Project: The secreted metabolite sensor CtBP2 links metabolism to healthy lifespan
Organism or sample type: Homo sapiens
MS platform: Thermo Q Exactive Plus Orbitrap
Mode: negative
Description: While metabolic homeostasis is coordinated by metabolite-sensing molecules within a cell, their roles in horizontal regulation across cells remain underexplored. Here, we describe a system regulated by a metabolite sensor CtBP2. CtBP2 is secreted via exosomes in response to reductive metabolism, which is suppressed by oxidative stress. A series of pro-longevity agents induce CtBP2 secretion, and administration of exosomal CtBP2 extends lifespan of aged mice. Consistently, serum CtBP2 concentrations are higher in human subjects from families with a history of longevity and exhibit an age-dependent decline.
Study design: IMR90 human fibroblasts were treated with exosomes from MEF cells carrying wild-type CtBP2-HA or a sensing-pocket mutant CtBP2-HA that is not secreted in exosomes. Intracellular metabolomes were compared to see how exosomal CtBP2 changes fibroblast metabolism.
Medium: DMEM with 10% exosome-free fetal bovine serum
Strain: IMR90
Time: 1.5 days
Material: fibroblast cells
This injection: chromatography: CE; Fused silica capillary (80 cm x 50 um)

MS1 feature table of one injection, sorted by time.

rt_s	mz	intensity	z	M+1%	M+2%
596	292.923	1.4e5	-	-	-
596	94.981	4.8e4	-	-	-
596	414.845	6.7e3	-	-	-
596	76.970	1.7e4	-	-	-
596	279.048	5.8e3	-	-	-
597	216.928	8.7e3	-	-	-
597	394.518	5.3e3	2	30	-
598	390.900	6.6e4	-	-	-
598	133.992	1.9e4	1	4	8
598	231.968	1.2e4	-	-	-
598	412.882	6.8e3	-	-	-
598	194.946	2.5e5	-	-	-
598	174.947	4.5e4	-	-	-
598	176.936	4.2e4	-	-	-
598	512.822	2.2e4	1	7	5
598	75.562	1.8e4	-	-	-
598	601.949	9.8e3	1	12	-
598	311.456	9.7e3	-	-	-
598	300.471	9.4e3	-	-	-
598	432.856	7.6e3	-	-	-
598	684.832	6.5e3	-	-	-
599	488.877	3.5e4	-	-	-
599	521.983	6.1e3	-	-	-
599	352.890	6.0e3	-	-	-
599	608.836	5.2e3	-	-	-
601	610.799	3.3e4	-	-	-
601	586.854	2.0e4	-	-	-
601	254.913	5.3e3	-	-	-
601	174.947	4.3e4	-	-	-
601	480.982	3.3e4	1	11	3
601	239.987	9.1e3	-	-	-
601	314.905	6.2e3	-	-	-
601	676.935	6.0e3	-	-	-
602	401.015	1.4e4	1	10	-
602	578.958	1.2e4	1	13	-
603	329.039	7.6e3	-	-	-
603	524.992	5.3e3	-	-	-
603	231.062	4.6e4	1	12	-
603	181.072	2.4e4	-	-	-
603	155.002	1.4e4	-	-	-
